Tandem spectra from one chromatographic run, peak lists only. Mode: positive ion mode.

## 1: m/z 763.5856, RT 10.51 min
761.584/100,
760.582/81,
124.999/11,
184.074/10,
763.586/6

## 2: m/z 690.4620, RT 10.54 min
690.467/100,
688.473/10,
124.995/8,
673.430/7,
104.104/5,
184.071/5,
674.433/3,
497.355/3,
431.064/2,
614.781/2,
91.048/2,
479.847/2,
549.532/2,
552.548/2,
675.494/2,
536.308/2,
572.275/2,
628.386/2,
415.213/2,
495.333/2,
461.456/2,
635.397/2,
646.498/2,
283.251/1,
448.296/1,
551.611/1,
633.984/1,
672.474/1,
595.402/1,
629.333/1,
502.146/1

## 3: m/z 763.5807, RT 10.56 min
761.587/100,
760.583/77,
124.999/13,
184.074/12,
104.103/4

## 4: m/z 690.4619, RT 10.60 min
690.468/100,
688.459/13,
125.001/6,
184.069/4,
98.983/3,
368.999/2,
627.354/2,
547.496/2,
441.277/2,
645.425/2,
504.275/2,
91.954/2,
456.073/2,
674.398/1,
185.100/1,
605.456/1,
397.166/1,
496.317/1,
104.098/1,
479.398/1,
549.541/1,
490.372/1,
608.376/1,
452.239/1,
657.375/1,
167.073/1,
671.432/1,
434.224/1,
604.420/1,
550.330/1,
105.099/1,
489.378/1,
686.420/1,
686.603/1,
552.511/1,
456.452/1

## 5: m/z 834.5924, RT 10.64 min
834.589/100,
124.995/24,
184.081/14,
104.102/10,
559.407/8,
280.002/8,
126.003/8,
575.495/8,
443.191/7,
506.340/7,
73.997/6,
330.128/6,
287.250/6,
284.253/5,
502.431/5,
777.518/5,
388.226/5,
414.933/5,
185.078/5,
577.506/5,
437.286/4,
540.433/4,
779.459/4,
496.464/4,
576.514/4,
508.800/4,
262.064/3,
649.784/3,
832.259/3,
575.248/3,
51.959/3,
524.359/3,
471.473/3,
539.849/3,
96.078/3,
832.770/3

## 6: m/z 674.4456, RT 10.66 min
674.437/100,
125.000/10,
104.119/5,
459.276/3,
672.466/3,
98.974/3,
513.276/2,
430.273/2,
184.075/2,
262.248/2,
535.401/2,
655.541/2,
186.082/2,
455.326/2,
306.272/2,
470.791/2,
551.374/2,
613.341/2,
460.273/1,
496.323/1,
503.315/1,
614.381/1,
185.074/1,
417.222/1,
472.465/1,
517.506/1,
670.973/1,
506.363/1,
671.349/1,
660.400/1,
659.428/1,
459.717/1,
669.743/1,
655.019/1

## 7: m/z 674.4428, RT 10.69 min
674.440/100,
125.000/14,
672.448/7,
536.432/3,
184.086/3,
345.987/2,
104.099/2,
522.375/2,
615.358/2,
613.331/2,
459.295/2,
415.224/2,
658.412/2,
655.526/2,
660.409/2,
661.531/2,
670.745/2,
490.360/1,
502.562/1,
656.425/1,
535.209/1,
656.597/1,
659.434/1,
670.623/1,
644.466/1,
658.534/1,
672.216/1

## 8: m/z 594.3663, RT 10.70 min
594.369/100,
184.071/7,
342.129/5,
579.474/5,
125.030/5,
535.224/5,
423.302/4,
447.276/4,
448.955/4,
535.385/4,
415.266/4,
249.787/4,
345.975/3,
421.234/3,
104.103/3,
591.326/2,
493.968/2,
513.686/2,
411.270/2,
154.148/2,
412.326/1,
583.430/1,
93.890/1

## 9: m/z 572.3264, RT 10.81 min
572.330/100,
124.995/60,
371.247/21,
104.100/20,
553.415/18,
429.448/15,
528.292/11,
570.294/11,
405.936/11,
499.375/11,
479.255/9,
527.734/7,
184.060/6,
513.312/5,
568.890/5,
369.898/5,
447.737/4,
567.440/4,
125.120/4,
567.606/4,
315.909/3,
546.713/3,
369.430/3,
570.659/3,
371.056/2

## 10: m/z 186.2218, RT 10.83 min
130.157/100,
131.147/11,
130.016/5

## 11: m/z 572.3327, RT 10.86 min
572.341/100,
124.997/47,
371.228/27,
184.061/15,
372.220/14,
328.195/13,
570.449/12,
375.035/12,
428.279/11,
533.220/11,
132.867/11,
104.110/10,
86.096/10,
286.097/7,
415.195/6,
570.767/6,
379.658/5,
564.726/5,
369.269/5,
124.913/4,
569.301/4,
512.443/3,
353.206/3,
483.698/3,
569.159/2

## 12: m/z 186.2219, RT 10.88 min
130.161/100,
131.163/26,
109.003/23,
135.045/15,
131.006/13

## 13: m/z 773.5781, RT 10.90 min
385.259/100,
184.072/78,
125.000/46,
392.280/28,
718.485/28,
398.262/24,
295.303/22,
697.390/21,
762.318/19,
141.062/19,
714.484/18,
111.115/16,
728.415/15,
636.657/15,
136.922/14,
507.393/14,
525.515/14,
647.433/13,
666.170/13,
770.144/12,
757.541/12,
768.780/12,
356.066/11,
311.239/11,
769.545/11,
392.697/9,
393.062/9,
550.014/9,
771.817/8

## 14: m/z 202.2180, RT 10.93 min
142.158/100,
100.108/39,
146.158/11,
101.124/7,
143.160/5,
125.879/4,
112.108/4,
140.104/4

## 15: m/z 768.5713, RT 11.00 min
766.570/100,
768.582/97,
627.540/38,
628.534/20,
184.087/10,
124.998/7,
98.978/6,
341.320/6,
758.552/5,
629.545/4,
104.109/3,
628.748/3

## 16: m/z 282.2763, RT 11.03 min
100.068/100,
265.253/75,
111.107/46,
97.078/40,
107.080/40,
91.052/32,
247.261/31,
108.076/30,
123.106/30,
103.044/27,
96.079/27,
114.082/26,
121.104/26,
115.132/24,
264.311/21,
95.071/20,
129.881/20,
109.090/14,
150.123/13,
266.251/12,
107.870/8,
108.881/4,
265.785/4

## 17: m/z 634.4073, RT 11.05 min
617.415/100,
98.977/53,
125.022/45,
104.103/44,
109.137/43,
630.358/42,
495.492/40,
574.250/37,
341.115/35,
632.408/34,
285.322/29,
334.125/28,
579.365/28,
493.396/27,
620.514/27,
571.610/23,
589.497/23,
533.354/22,
391.143/20,
446.210/20,
245.956/18,
457.321/16,
525.548/16,
632.223/16,
187.056/12,
632.663/12,
632.004/10,
309.115/8,
618.403/7

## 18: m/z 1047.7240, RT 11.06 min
524.371/100,
1047.720/68,
104.105/55,
525.365/25,
506.358/24,
782.572/8,
787.566/7,
809.617/7,
546.337/6,
507.365/6,
526.386/5,
575.464/5,
816.601/5,
918.476/5,
831.586/5,
379.721/5,
490.389/5,
600.481/5,
627.816/5,
385.262/5,
524.204/5,
546.448/5,
780.559/5,
547.319/4,
728.560/4,
396.683/4,
781.479/4,
834.596/4,
369.283/4,
663.498/4,
685.740/4,
813.564/4,
758.566/4,
808.699/4,
496.351/3,
788.910/3

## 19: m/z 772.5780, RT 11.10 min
772.581/100,
124.998/25,
184.075/10,
756.580/5,
262.216/5,
548.338/4,
768.575/4,
292.906/4,
104.107/4,
413.280/4,
86.104/3,
235.129/3,
714.470/3,
332.294/3,
418.333/3,
715.319/3,
761.575/3,
711.476/3,
368.295/3,
449.239/3,
593.448/3,
754.551/3,
698.289/2,
757.456/2,
592.484/2,
609.507/2,
713.495/2,
758.527/2,
445.178/2,
631.549/2,
768.024/2,
761.856/2,
347.012/2,
712.412/2,
759.603/2,
372.188/2

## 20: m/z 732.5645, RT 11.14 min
732.560/100,
184.071/14,
124.995/12,
730.521/10,
729.596/7,
104.106/6,
713.464/4,
717.528/3,
98.980/3,
591.519/3,
715.458/2,
647.314/2,
126.004/2,
416.906/2,
590.532/2,
459.279/2,
266.320/2,
312.278/2,
667.410/2,
686.511/2,
635.456/2,
588.155/2,
716.498/2,
133.091/2,
264.242/2,
547.324/2,
353.217/2,
706.175/2,
107.079/2,
520.239/2,
646.447/2,
713.627/2,
728.163/2,
86.089/2,
155.098/2,
559.213/2

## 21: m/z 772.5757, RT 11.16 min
772.582/100,
184.079/8,
125.001/6,
756.542/6,
599.508/4,
631.548/4,
185.074/4,
754.530/3,
385.282/3,
510.394/3,
644.258/3,
757.475/3,
371.118/3,
760.573/3,
640.794/2,
670.291/2,
581.483/2,
477.405/2,
201.101/2,
604.587/2,
756.377/2,
369.125/2,
637.776/2,
769.916/2,
770.435/1,
741.476/1,
765.429/1,
48.951/1,
754.921/1,
124.937/1,
443.985/1,
679.010/1,
749.206/1,
769.192/1

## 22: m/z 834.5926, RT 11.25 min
834.602/100,
184.080/14,
758.823/11,
98.978/11,
341.310/9,
791.714/9,
707.460/9,
706.390/8,
541.435/8,
423.272/7,
777.522/7,
285.978/7,
753.135/7,
104.102/6,
125.014/6,
532.533/6,
663.490/6,
103.048/6,
577.031/6,
450.319/5,
759.582/5,
667.286/4,
424.928/4,
814.844/4,
507.369/4,
661.185/4,
830.588/4,
831.418/4,
284.076/3,
449.050/3,
820.643/3,
832.183/3,
832.340/3,
552.284/3,
832.775/3

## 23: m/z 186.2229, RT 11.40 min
130.155/100,
105.063/26,
131.173/21,
128.119/19,
130.950/5,
130.088/3

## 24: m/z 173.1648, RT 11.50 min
130.156/100,
117.101/37,
166.006/5

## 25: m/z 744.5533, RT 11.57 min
603.531/100,
744.560/81,
604.534/78,
742.503/49,
605.531/39,
124.997/18,
727.475/11,
482.300/11,
306.269/10,
104.109/9,
184.079/8,
465.301/7,
310.302/6,
606.543/6,
275.150/6,
729.487/6,
602.516/5,
109.059/5,
480.314/5,
604.820/5,
263.242/5,
295.227/5,
584.341/5,
657.485/5,
143.018/4,
368.997/4,
95.079/4,
741.658/4,
647.389/4,
314.262/4,
622.398/4,
741.485/4,
105.062/3,
700.439/3,
122.097/3,
475.257/3

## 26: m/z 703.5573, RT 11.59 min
703.557/100,
689.463/35,
184.078/30,
125.000/23,
701.480/21,
503.331/17,
700.442/11,
104.106/10,
687.461/10,
685.566/9,
313.277/8,
686.596/8,
688.449/8,
446.118/7,
285.006/6,
631.465/6,
690.439/6,
409.331/6,
410.277/6,
505.306/6,
592.427/6,
366.351/6,
494.307/6,
293.720/5,
348.195/5,
367.282/5,
507.347/5,
264.245/5,
439.913/5,
339.292/5,
617.378/5,
259.140/5,
308.315/5,
338.213/5,
355.065/5,
644.451/5

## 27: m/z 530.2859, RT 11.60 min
389.265/100,
390.283/30,
387.260/17,
391.266/14,
329.205/13,
330.240/9,
103.037/7,
119.077/6,
339.282/5,
107.081/5,
105.091/5,
369.240/5,
356.227/4,
335.241/4,
495.568/4,
201.162/4,
512.039/4,
327.200/3,
328.207/3,
279.203/3,
323.227/3,
397.278/3,
493.409/3

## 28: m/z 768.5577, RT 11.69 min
766.570/100,
627.533/97,
768.559/89,
628.543/31,
184.071/18,
629.549/13,
124.997/12,
758.549/9,
95.082/9,
341.310/8,
761.604/7,
630.542/7,
104.110/5,
342.311/5,
753.585/4,
759.600/4,
299.712/3,
625.505/3,
711.430/3,
98.981/3,
123.115/3,
760.570/3,
765.577/3,
167.070/3,
733.930/3,
97.913/3,
481.323/3,
727.296/3

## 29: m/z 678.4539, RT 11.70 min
676.443/100,
661.424/51,
662.429/40,
659.416/25,
124.996/19,
660.412/19,
184.076/17,
383.130/12,
675.440/11,
663.444/9,
439.209/8,
104.116/7,
663.625/7,
383.287/7,
497.326/7,
115.065/6,
99.088/6,
98.975/5,
392.301/5,
619.315/5,
602.350/5,
633.433/5,
660.629/5,
308.293/5,
619.407/5,
621.326/5,
662.016/5,
628.423/4,
126.991/4,
298.095/4,
308.012/4,
608.372/4,
389.232/4,
395.254/4,
291.208/4,
309.303/4

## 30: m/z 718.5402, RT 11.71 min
718.535/100,
701.456/61,
716.489/60,
702.488/33,
577.510/27,
124.997/26,
184.072/25,
673.457/17,
700.429/15,
104.104/15,
699.462/14,
703.485/14,
629.467/9,
575.472/8,
578.516/7,
704.500/7,
75.033/7,
647.568/7,
715.494/7,
396.344/6,
656.415/6,
115.101/6,
320.739/6,
704.701/6,
109.090/6,
632.409/6,
578.378/5,
671.486/5,
97.093/5,
699.670/5,
296.122/5,
98.980/5,
428.284/5,
555.383/5,
674.658/5,
698.459/5

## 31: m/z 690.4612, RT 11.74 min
690.464/100,
673.417/13,
688.474/6,
184.075/6,
675.442/4,
561.347/3,
125.005/3,
674.419/3,
550.343/2,
605.403/2,
551.358/2,
607.432/2,
125.995/2,
98.978/2,
537.341/2,
299.240/2,
104.095/2,
493.344/2,
676.447/1,
93.067/1,
123.114/1,
410.388/1,
574.346/1,
64.973/1,
552.414/1,
686.450/1,
410.992/1,
510.338/1,
91.053/1,
290.200/1,
643.387/1,
644.387/1,
269.187/1,
503.347/1,
264.265/1,
468.313/1

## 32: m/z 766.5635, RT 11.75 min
766.575/100,
627.529/83,
628.533/34,
763.598/15,
764.565/11,
184.077/7,
629.550/5,
702.479/5,
125.000/4,
759.554/4,
387.289/4,
102.119/4,
95.079/4,
145.102/4,
742.868/4,
575.506/4,
709.513/4,
299.713/3,
750.687/3,
330.265/3,
117.077/3,
516.199/3,
710.514/3,
109.099/3,
627.858/3,
652.984/3,
381.126/3,
480.362/3,
715.553/3,
728.308/3,
758.611/3

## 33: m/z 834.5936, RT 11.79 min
834.587/100,
184.076/69,
125.002/16,
331.241/12,
117.070/10,
584.915/10,
679.464/9,
151.091/9,
629.451/9,
117.122/8,
780.512/8,
712.589/7,
823.996/7,
138.924/7,
148.985/7,
523.410/7,
503.108/6,
553.339/6,
761.572/6,
784.563/6,
678.444/6,
776.489/6,
832.829/5,
560.456/5,
478.304/4,
789.836/4,
831.601/3,
185.131/3,
831.972/3,
184.191/3,
832.413/3

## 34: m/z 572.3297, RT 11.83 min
572.331/100,
371.227/52,
124.996/42,
372.230/17,
109.099/15,
373.223/14,
570.439/14,
86.091/13,
328.193/9,
124.078/9,
98.976/9,
503.329/8,
104.107/8,
412.299/7,
97.067/7,
184.075/7,
411.410/7,
530.169/7,
458.346/7,
283.258/6,
295.207/6,
381.145/6,
341.293/6,
508.388/6,
515.969/5,
567.412/5,
372.008/4,
569.406/4,
327.173/4,
570.193/3,
425.306/3,
400.248/3,
343.957/3,
473.315/2,
374.255/2,
569.667/2

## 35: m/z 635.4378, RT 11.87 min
633.422/100,
124.997/68,
95.083/65,
511.351/59,
292.219/53,
395.269/46,
291.228/45,
495.384/44,
350.259/43,
453.310/41,
586.430/39,
97.063/37,
510.376/37,
412.288/36,
620.346/35,
233.173/33,
526.343/33,
332.160/32,
633.586/32,
119.082/32,
287.193/31,
528.381/31,
632.349/30,
633.927/30,
372.732/28,
407.301/28,
529.386/28,
313.773/27,
591.396/27,
104.099/26,
111.964/26,
308.305/26,
317.150/26,
417.254/26,
499.858/26,
275.202/25

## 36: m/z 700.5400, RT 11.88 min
700.537/100,
683.523/42,
684.524/20,
698.434/15,
459.276/11,
372.096/10,
133.078/9,
349.248/8,
124.999/8,
313.312/7,
299.080/6,
460.277/6,
685.451/6,
528.340/6,
438.975/5,
640.483/5,
357.338/5,
441.318/5,
290.729/5,
380.807/5,
446.115/5,
686.448/5,
264.332/5,
687.447/5,
337.264/5,
283.177/4,
297.103/4,
639.033/4,
365.104/4,
129.051/4,
445.288/4,
99.086/4,
504.316/4,
98.977/4,
644.438/4,
284.699/4

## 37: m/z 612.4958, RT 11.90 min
595.469/100,
612.497/70,
415.248/51,
355.073/38,
371.227/33,
596.460/30,
357.333/26,
313.315/21,
416.256/20,
597.481/15,
458.768/12,
577.430/12,
266.987/12,
356.076/12,
133.086/11,
582.252/11,
279.232/11,
299.061/10,
283.021/9,
283.167/9,
310.284/8,
489.036/8,
106.084/8,
597.626/8,
314.317/7,
327.229/7,
452.342/7,
402.986/7,
395.193/6,
269.225/6,
570.798/6,
341.128/6,
419.005/6,
463.391/6,
542.071/6,
358.208/6

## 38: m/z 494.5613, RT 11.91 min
494.560/100,
283.171/10,
107.096/2,
104.105/2,
459.294/2,
365.243/1,
316.132/1,
275.248/1,
295.248/1,
478.333/1,
353.285/1,
440.317/1,
261.107/1,
342.201/1,
333.118/1,
492.973/1,
443.400/1,
424.775/1,
270.302/1,
398.691/1,
290.049/1,
476.108/1,
492.069/1,
284.168/1

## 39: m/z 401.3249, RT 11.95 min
295.218/100,
277.214/44,
100.104/42,
299.252/31,
401.328/30,
281.246/27,
399.311/25,
296.220/24,
98.092/21,
112.114/21,
111.119/19,
255.100/19,
259.204/18,
113.093/18,
127.110/18,
277.314/18,
278.308/17,
123.114/17,
121.115/17,
338.354/17,
347.286/17,
365.294/14,
368.343/14,
369.276/14,
157.121/13,
295.887/13,
97.059/12,
327.227/12,
129.005/11,
245.228/11,
364.333/11,
95.063/9,
295.707/9,
339.951/9,
300.220/8,
294.916/7

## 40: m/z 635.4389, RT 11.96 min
582.242/100,
301.108/79,
633.439/79,
299.130/75,
586.407/67,
476.175/61,
599.225/50,
464.175/49,
295.102/48,
619.370/45,
633.594/45,
615.234/45,
632.599/41,
480.190/40,
481.164/38,
319.205/37,
347.142/37,
453.303/37,
298.120/33,
525.215/32,
302.109/30,
284.709/29,
290.722/29,
292.221/29,
395.251/29,
315.136/28,
335.233/28,
362.138/28,
511.324/28,
317.149/27,
438.242/26,
436.206/26,
465.184/26,
467.203/26,
484.202/26,
600.226/26

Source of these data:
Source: Homo sapiens
Instrument: micrOTOF-Q II
Title: Study on the metabolomics and lipidomics approach of cells infected by SARS-CoV-2 virus
